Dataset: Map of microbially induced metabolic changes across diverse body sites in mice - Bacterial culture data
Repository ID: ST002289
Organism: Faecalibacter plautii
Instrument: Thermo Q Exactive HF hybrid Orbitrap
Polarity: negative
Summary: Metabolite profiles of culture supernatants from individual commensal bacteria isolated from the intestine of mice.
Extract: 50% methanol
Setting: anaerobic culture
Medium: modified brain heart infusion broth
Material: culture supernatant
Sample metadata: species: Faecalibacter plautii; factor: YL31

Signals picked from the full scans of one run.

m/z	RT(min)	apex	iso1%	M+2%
257.818	0.70	1.3e4	-	-
307.761	0.70	1.3e4	-	-
96.960	0.70	1.3e4	-	-
340.165	0.70	1.2e4	-	-
327.216	0.70	1.1e4	-	-
198.863	0.71	9.0e4	-	-
194.905	0.71	7.4e4	-	-
273.901	0.71	6.6e4	-	-
153.868	0.71	6.3e4	-	-
245.848	0.71	6.2e4	-	-
199.850	0.71	5.5e4	-	-
253.793	0.71	5.2e4	-	-
232.824	0.71	4.7e4	-	-
334.744	0.71	4.3e4	-	-
202.856	0.71	4.0e4	-	-
255.790	0.71	3.6e4	-	-
155.865	0.71	3.4e4	-	-
193.929	0.71	3.0e4	-	-
242.853	0.71	2.6e4	-	-
353.717	0.71	2.5e4	-	-
307.879	0.71	2.4e4	20	-
290.852	0.71	1.9e4	-	-
218.824	0.71	1.6e4	-	-
355.714	0.71	1.5e4	-	-
219.832	0.71	1.4e4	-	-
263.771	0.71	1.3e4	-	-
254.793	0.71	1.2e4	-	-
263.821	0.71	1.1e4	-	-
199.864	0.71	1.0e4	-	-
94.004	0.73	7.6e4	-	-
232.931	0.73	4.8e4	15	16
176.874	0.73	2.5e4	-	-
229.936	0.73	2.0e4	-	-
300.783	0.73	1.9e4	-	-
218.816	0.73	1.6e4	-	-
291.784	0.73	1.2e4	-	-
220.813	0.73	1.2e4	-	-
233.929	0.73	1.2e4	-	-
106.986	0.73	1.1e4	-	-
331.855	0.73	1.1e4	-	-
157.900	0.74	1.1e5	14	-
399.700	0.74	4.4e4	-	-
416.702	0.74	3.3e4	39	-
400.700	0.74	2.2e4	-	-
180.890	0.74	1.7e4	-	-
114.934	0.75	8.8e4	-	-
186.924	0.75	2.5e4	-	-
140.931	0.75	1.8e4	-	-
249.806	0.75	1.3e4	-	-
328.777	0.75	1.3e4	33	-
253.911	0.75	1.1e4	-	-
98.955	0.75	1.0e4	-	-
226.829	0.76	5.2e4	-	-
232.934	0.76	1.4e4	-	-
284.840	0.76	1.2e4	-	-
257.855	0.76	1.1e4	-	-
316.777	0.78	6.1e4	30	-
217.853	0.78	3.8e4	-	-
154.980	0.78	3.1e4	-	-
277.830	0.78	2.2e4	-	-
299.775	0.78	2.1e4	27	-
256.845	0.78	1.1e4	-	-
183.897	0.79	5.7e4	-	-
275.832	0.79	5.6e4	-	-
185.895	0.79	2.4e4	-	-
57.975	0.79	2.1e4	-	-
206.903	0.79	1.8e4	-	-
137.905	0.79	1.8e4	-	-
185.894	0.79	1.6e4	-	-
235.895	0.79	1.4e4	-	-
224.802	0.80	8.9e4	-	-
178.880	0.80	8.3e4	2	42
61.988	0.80	8.2e4	-	-
244.003	0.80	7.8e4	-	-
318.736	0.80	6.7e4	-	-
249.807	0.80	5.8e4	-	-
157.872	0.80	5.2e4	-	-
121.913	0.80	4.5e4	-	-
157.870	0.80	3.4e4	-	-
151.947	0.80	3.4e4	-	-
226.801	0.80	3.3e4	-	-
190.842	0.80	2.8e4	-	-
234.831	0.80	2.5e4	-	-
93.009	0.80	2.1e4	-	-
123.911	0.80	1.9e4	-	-
161.913	0.80	1.8e4	-	-
226.799	0.80	1.6e4	-	-
98.906	0.80	1.6e4	-	-
294.830	0.80	1.6e4	-	-
231.032	0.80	1.6e4	-	-
236.829	0.80	1.3e4	-	-
228.798	0.80	1.2e4	-	-
277.020	0.80	1.2e4	-	-
217.017	0.81	1.0e5	-	-
108.935	0.81	7.1e4	-	-
138.019	0.81	5.7e4	-	-
110.933	0.81	3.7e4	-	-
215.001	0.81	3.0e4	-	-
152.925	0.81	1.8e4	-	-
129.055	0.83	8.5e4	-	-
